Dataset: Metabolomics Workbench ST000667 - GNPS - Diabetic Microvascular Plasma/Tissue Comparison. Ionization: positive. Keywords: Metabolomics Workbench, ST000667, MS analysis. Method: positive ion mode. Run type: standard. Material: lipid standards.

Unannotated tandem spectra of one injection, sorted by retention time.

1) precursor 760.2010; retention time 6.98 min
207.032 1
223.063 7
225.043 1
267.000 4
281.051 10
285.010 1
297.082 4
299.063 2
341.017 4
355.070 33
371.101 37
373.081 1
429.088 12
445.120 5
447.099 1
503.107 1
760.201 100

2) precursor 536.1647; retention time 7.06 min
73.048 2
147.066 8
149.045 5
207.032 2
221.084 7
223.065 2
265.019 3
281.051 76
299.061 11
326.966 11
341.017 9
355.066 2
415.036 22
503.105 34
519.139 23
536.165 100

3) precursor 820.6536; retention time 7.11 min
184.074 12
762.600 100
820.654 13

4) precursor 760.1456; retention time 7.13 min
221.091 3
223.062 10
266.985 4
266.995 8
281.047 32
297.088 14
341.023 11
355.074 100
371.056 16
371.103 65
371.133 8
372.058 31
415.042 2
429.094 54
445.108 26
445.136 11
447.113 2
489.071 13
579.094 24
653.132 17

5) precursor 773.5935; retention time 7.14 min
184.073 15
579.537 3
601.515 8
725.507 14
762.602 100
763.612 3
773.590 11

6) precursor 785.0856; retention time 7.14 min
146.981 16
455.252 4
579.534 35
580.539 5
601.517 65
602.523 8
725.509 100
726.511 16
785.087 32

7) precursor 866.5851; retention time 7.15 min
579.534 2
601.520 6
725.510 14
784.585 79
866.585 100

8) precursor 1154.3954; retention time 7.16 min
184.073 6
579.543 2
601.509 4
725.500 4
725.526 3
762.601 100
763.597 3
776.597 2
782.088 2
784.581 95
785.586 10
1154.392 50

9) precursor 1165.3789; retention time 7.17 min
59.063 6
534.521 3
579.542 2
610.587 27
611.591 68
612.594 74
613.598 32
725.512 7
784.584 100
785.584 12
1165.383 92

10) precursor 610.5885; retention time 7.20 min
59.063 60
264.268 4
534.525 10
552.536 3
608.630 2
610.588 100

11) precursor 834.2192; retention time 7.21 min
207.035 1
223.064 2
266.998 2
268.979 1
281.051 6
285.007 1
297.082 2
299.061 2
341.018 7
355.070 25
359.034 1
371.102 26
373.078 1
415.036 1
429.089 12
445.121 16
447.101 2
503.110 2
519.141 2
834.218 100

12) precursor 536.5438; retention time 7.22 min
252.265 6
253.269 6
254.274 5
264.267 43
265.270 100
266.274 47
271.282 3
281.051 8
282.277 8
283.279 13
284.285 9
415.034 6
506.518 6
518.521 25
519.132 2
519.157 2
534.791 2

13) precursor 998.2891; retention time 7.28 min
221.085 5
223.064 7
267.000 7
281.052 24
297.083 8
299.063 6
341.019 22
355.071 56
359.029 5
371.102 78
415.038 7
429.089 60
445.121 63
503.108 41
519.140 16
593.157 4
725.164 4
741.195 4
947.219 5
963.250 51
995.071 4
998.284 100

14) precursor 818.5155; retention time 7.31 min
281.055 3
355.070 3
371.099 3
429.091 3
445.118 2
445.203 3
488.247 2
503.104 3
715.456 14
741.201 3
758.497 100
776.510 10
818.517 37

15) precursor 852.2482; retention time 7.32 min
221.088 1
223.064 3
267.001 3
281.051 6
285.009 1
297.087 4
299.062 1
326.967 1
341.019 7
355.071 24
359.035 2
371.101 30
400.980 1
415.038 1
429.092 12
445.118 19
465.130 1
503.103 2
519.135 4
817.205 1
852.245 100

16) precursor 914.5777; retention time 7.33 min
195.036 19
579.534 76
720.552 51
764.504 2
914.582 100

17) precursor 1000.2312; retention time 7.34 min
281.052 28
282.052 10
341.019 25
342.019 12
343.017 13
355.071 76
356.072 42
357.069 44
371.102 98
372.103 51
373.100 56
429.089 61
430.090 37
431.088 49
445.120 57
446.121 35
447.119 46
503.107 27
504.108 20
505.105 32
521.137 12
965.248 100

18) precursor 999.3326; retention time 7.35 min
223.064 8
266.999 8
281.052 28
282.052 13
297.082 8
341.018 26
342.019 15
355.070 83
356.071 53
371.101 100
372.103 65
429.089 66
430.090 54
445.120 60
446.121 52
503.106 31
504.108 34
519.137 11
520.139 14
948.220 7
964.250 89
996.077 6

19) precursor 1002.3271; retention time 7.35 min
281.051 15
343.017 16
355.070 44
356.069 36
357.068 55
358.069 18
371.101 48
372.103 40
373.099 62
374.100 21
429.089 23
430.090 25
431.086 50
432.087 23
433.085 14
445.117 22
446.120 23
447.118 41
448.119 18
449.117 13
505.104 25
967.246 100

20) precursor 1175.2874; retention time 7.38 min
116.968 3
195.036 66
195.057 2
1069.446 3
1071.416 4
1076.575 5
1113.244 1
1113.430 5
1115.435 4
1134.630 1
1175.290 100

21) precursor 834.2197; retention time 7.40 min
207.032 2
223.064 9
266.999 7
281.052 17
285.010 2
297.082 7
299.061 5
341.018 20
355.071 58
359.027 3
371.102 73
415.037 2
429.089 36
445.121 48
447.099 4
503.107 5
519.138 6
831.542 2
834.218 100

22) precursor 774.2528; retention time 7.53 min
207.032 1
221.085 2
223.063 2
266.999 4
281.048 7
285.009 1
297.081 5
299.061 1
341.016 9
355.070 33
359.028 1
371.101 34
415.028 1
429.088 14
445.119 21
503.108 3
519.136 6
593.156 2
667.174 1
774.252 100

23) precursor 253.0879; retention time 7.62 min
59.063 42
88.937 3
114.952 3
116.968 75
134.979 6
152.989 3
195.036 100
253.089 15

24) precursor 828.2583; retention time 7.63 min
207.044 2
281.050 4
295.092 2
341.015 9
355.072 13
429.087 22
474.991 1
651.122 1
724.240 1
733.514 1
765.944 1
768.191 2
769.511 2
811.231 2
825.594 1
828.259 100

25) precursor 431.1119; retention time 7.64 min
98.987 4
116.968 19
134.976 5
195.036 80
237.083 100
310.964 4
372.961 3
413.108 3
431.116 10

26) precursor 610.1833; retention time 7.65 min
73.048 2
147.066 2
149.045 1
221.085 12
266.998 10
281.051 14
285.011 2
299.063 2
326.966 2
355.070 64
371.102 2
400.985 8
415.038 5
489.054 2
577.126 3
610.185 100

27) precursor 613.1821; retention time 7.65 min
221.083 3
222.086 2
223.082 2
224.085 1
267.000 2
267.998 3
268.998 3
269.998 2
281.052 3
282.051 3
283.048 3
284.052 2
355.070 7
356.070 13
357.066 18
358.069 18
402.981 3
403.985 3
417.038 1
418.040 2
580.128 2
613.183 100

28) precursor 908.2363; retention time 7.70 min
223.063 2
225.045 1
266.999 1
281.052 5
285.008 1
297.084 2
299.061 2
341.019 6
355.071 23
359.026 1
371.102 24
373.088 1
415.032 1
429.090 10
445.120 17
447.101 1
503.111 3
519.136 3
521.111 1
905.314 1
908.240 100

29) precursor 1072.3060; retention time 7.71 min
221.084 5
223.064 5
266.999 6
281.051 18
297.083 6
299.061 5
341.018 17
355.070 48
359.029 4
371.101 57
415.037 5
429.089 44
445.120 52
503.107 30
519.139 14
577.126 10
799.181 4
815.214 4
1021.238 6
1037.270 51
1068.858 4
1072.304 100

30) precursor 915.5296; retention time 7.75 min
59.063 4
195.035 11
253.088 32
721.502 100
855.477 2
857.483 7
915.538 10

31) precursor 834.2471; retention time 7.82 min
161.096 1
207.036 1
221.085 1
223.065 2
267.000 3
281.052 7
283.070 1
285.012 1
297.083 2
299.059 1
341.020 9
355.071 26
359.029 1
371.101 27
415.035 1
429.089 16
445.120 16
503.112 3
519.137 3
653.134 1
727.153 1
834.254 100

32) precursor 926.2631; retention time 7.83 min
223.064 1
266.994 2
281.053 5
297.080 2
299.063 1
341.017 5
355.069 18
357.068 1
371.101 23
373.094 2
415.033 1
429.090 9
430.079 1
445.118 12
446.124 1
503.107 2
519.136 3
593.157 1
864.471 1
866.572 1
891.230 1
926.265 100

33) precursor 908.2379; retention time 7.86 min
223.064 5
266.999 5
281.052 15
285.010 1
297.083 6
299.062 4
341.019 15
355.071 46
359.028 3
371.102 59
415.037 2
429.089 28
445.121 42
447.099 2
503.107 6
519.139 9
521.118 3
593.157 1
905.319 1
908.238 100

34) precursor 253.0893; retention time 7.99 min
59.062 38
88.938 3
114.951 3
116.968 73
134.978 6
152.989 3
195.035 100
253.089 14

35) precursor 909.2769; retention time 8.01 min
223.063 10
266.999 10
281.050 23
282.051 13
297.082 13
298.084 6
299.061 6
341.018 25
342.018 16
355.069 95
356.071 65
371.101 100
372.102 68
429.088 39
430.089 40
445.119 50
446.118 55
503.105 5
504.112 7
519.137 6
520.139 8
522.120 4

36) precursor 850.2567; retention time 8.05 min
223.065 5
281.050 3
285.011 3
341.016 6
355.069 31
355.096 3
357.072 20
371.103 28
372.100 5
373.102 11
415.042 3
429.080 2
429.098 8
445.118 8
463.122 3
503.100 3
504.104 2
730.440 3
758.956 4
806.109 4
815.223 4
850.261 100

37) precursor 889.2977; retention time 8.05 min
59.062 15
342.025 5
355.075 20
503.123 12
718.823 9
744.469 12
813.008 7
829.385 5
829.430 5
856.186 3
856.223 8
872.240 18
889.289 100

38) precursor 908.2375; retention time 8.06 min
223.063 2
266.999 1
281.052 4
297.082 1
299.063 1
341.020 4
355.071 16
359.027 1
371.101 17
415.034 1
429.088 9
445.120 10
503.103 1
503.117 1
519.129 2
519.151 1
521.126 1
579.105 1
905.317 1
908.236 100

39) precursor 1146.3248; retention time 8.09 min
221.084 4
223.063 3
266.999 4
281.051 13
297.082 4
299.061 3
341.018 13
355.070 37
359.028 3
371.101 43
415.036 4
429.088 38
445.120 40
503.107 21
519.139 11
577.125 6
651.143 4
889.231 3
1095.258 6
1111.288 48
1142.636 4
1146.323 100

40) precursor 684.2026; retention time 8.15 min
73.049 3
147.066 5
149.045 2
207.033 8
221.085 21
225.043 4
267.000 8
281.052 13
295.104 6
299.062 2
324.988 3
341.019 50
355.071 48
359.029 11
400.985 10
415.037 2
429.089 89
445.121 3
475.003 4
489.056 5
682.010 3
684.202 100

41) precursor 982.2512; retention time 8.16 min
221.089 1
223.066 1
267.002 1
281.050 4
297.079 1
299.057 1
341.017 5
355.071 16
357.068 1
359.034 1
371.102 20
415.038 1
429.088 9
445.121 12
503.099 1
503.119 1
519.133 2
521.116 1
577.125 1
593.163 1
982.260 100

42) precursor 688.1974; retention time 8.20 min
221.084 2
222.085 1
223.082 2
283.049 2
341.017 3
342.019 3
343.016 9
344.017 3
345.014 4
355.070 2
356.071 2
357.068 7
358.069 3
359.067 3
361.028 1
402.982 1
429.091 2
430.090 3
431.088 13
432.089 7
433.087 11
688.202 100

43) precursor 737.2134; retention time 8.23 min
69.046 20
432.282 6
432.291 4
444.878 4
526.934 6
528.884 4
550.804 4
572.790 4
579.537 28
579.562 4
580.562 4
614.795 5
630.941 5
632.894 6
636.932 5
658.797 5
658.875 6
673.019 5
692.929 6
701.569 6
702.577 24
737.214 100

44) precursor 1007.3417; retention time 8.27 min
59.062 4
356.068 1
553.455 2
782.063 1
859.420 1
929.341 1
947.345 2
947.441 2
963.442 2
1007.340 100

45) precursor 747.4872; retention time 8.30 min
217.018 86
553.460 72
730.126 6
730.385 2
747.488 100

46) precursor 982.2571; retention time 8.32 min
223.064 2
266.999 3
281.052 8
285.010 1
297.083 5
299.062 2
341.019 10
355.071 33
359.029 2
371.102 44
373.080 1
415.037 2
429.089 19
445.120 31
503.106 5
519.140 7
521.118 1
593.157 1
595.138 1
979.099 1
982.256 100

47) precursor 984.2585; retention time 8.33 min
267.000 2
281.051 4
297.083 2
299.068 2
341.019 4
342.019 2
343.016 2
355.071 16
356.071 8
357.068 9
371.102 20
372.103 10
373.100 12
429.089 8
430.090 5
431.088 6
445.120 12
446.122 7
447.119 9
519.140 2
521.135 3
984.255 100

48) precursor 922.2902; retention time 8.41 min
223.062 1
266.999 2
281.049 4
285.009 1
297.083 2
299.062 1
341.016 6
355.070 21
359.031 1
371.101 26
415.040 1
429.088 11
445.119 17
503.105 3
519.137 3
922.290 100

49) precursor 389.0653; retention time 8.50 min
116.968 29
134.978 5
152.987 2
195.036 100
263.015 2
329.009 2
371.053 21
389.061 8

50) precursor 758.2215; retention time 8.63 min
147.066 4
149.044 2
207.032 3
221.084 10
225.042 2
266.999 2
281.052 37
295.103 3
299.062 9
326.966 4
341.019 19
355.071 17
359.028 4
369.123 1
400.984 1
415.038 17
429.090 27
475.004 2
503.108 38
741.198 2
755.789 2
758.221 100

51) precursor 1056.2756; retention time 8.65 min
223.064 1
267.000 2
281.052 5
297.083 2
299.062 1
341.019 6
355.071 21
359.029 1
371.102 32
415.038 1
429.090 14
445.121 22
503.108 4
519.139 5
593.159 1
1052.881 1
1056.277 100

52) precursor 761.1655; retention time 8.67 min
221.084 27
281.051 83
282.052 71
283.049 68
284.050 30
341.018 31
342.019 34
343.016 40
344.016 23
355.070 23
356.071 31
357.068 32
416.038 26
417.035 34
418.035 30
429.088 25
430.090 45
431.087 51
432.088 49
504.108 54
505.106 71
506.106 100

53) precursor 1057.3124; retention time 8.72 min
223.064 5
267.000 7
281.051 18
282.052 6
297.082 7
299.062 4
341.018 21
342.019 10
355.071 76
356.071 42
359.028 4
371.102 100
372.103 57
415.036 4
429.089 44
430.091 29
445.121 59
446.122 45
503.106 8
504.109 7
519.141 11
520.141 12

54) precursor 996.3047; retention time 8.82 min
223.064 1
266.999 1
281.051 3
297.082 1
341.017 4
355.070 13
371.102 19
415.036 1
429.090 8
445.120 13
503.103 2
519.137 2
996.309 100

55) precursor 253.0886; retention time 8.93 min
59.063 41
88.936 4
114.953 3
116.968 77
134.977 6
152.988 3
195.035 100
253.088 15

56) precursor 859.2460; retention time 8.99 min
59.064 11
579.536 4
737.446 10
743.454 5
763.511 2
764.516 17
793.546 5
794.560 10
856.517 5
859.258 100

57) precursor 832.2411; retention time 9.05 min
147.065 1
207.032 1
221.084 6
266.999 2
281.051 11
295.104 1
299.062 2
326.967 1
341.018 4
355.070 36
359.029 1
400.984 1
415.036 4
429.089 7
489.055 1
503.106 7
577.126 3
815.215 2
829.570 1
832.239 100

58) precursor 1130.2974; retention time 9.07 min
223.063 1
266.999 1
281.051 3
297.082 1
299.061 1
341.018 3
355.070 13
359.029 1
371.101 19
415.036 1
429.089 9
445.120 13
503.107 2
519.138 3
593.158 1
1126.662 1
1130.293 100

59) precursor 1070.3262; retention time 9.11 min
223.062 1
266.999 1
281.053 3
297.081 1
341.018 3
355.070 11
359.025 1
371.102 16
429.089 8
445.121 13
503.107 1
503.127 1
519.137 3
1010.406 1
1010.593 1
1070.333 100

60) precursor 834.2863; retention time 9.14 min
221.085 24
222.086 8
223.082 7
266.999 7
281.052 36
282.053 14
283.050 17
341.018 13
343.017 8
355.071 100
356.072 54
357.069 76
415.038 10
417.036 12
429.089 14
430.091 10
431.088 18
503.107 10
504.108 9
505.106 22
579.125 12
817.212 11

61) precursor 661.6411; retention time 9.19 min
346.337 10
360.352 8
626.612 100
644.631 2
661.646 14

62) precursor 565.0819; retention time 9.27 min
195.036 21
268.955 4
310.996 4
329.007 12
353.039 3
371.054 100
565.080 9

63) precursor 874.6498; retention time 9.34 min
217.018 46
680.619 100
874.648 81
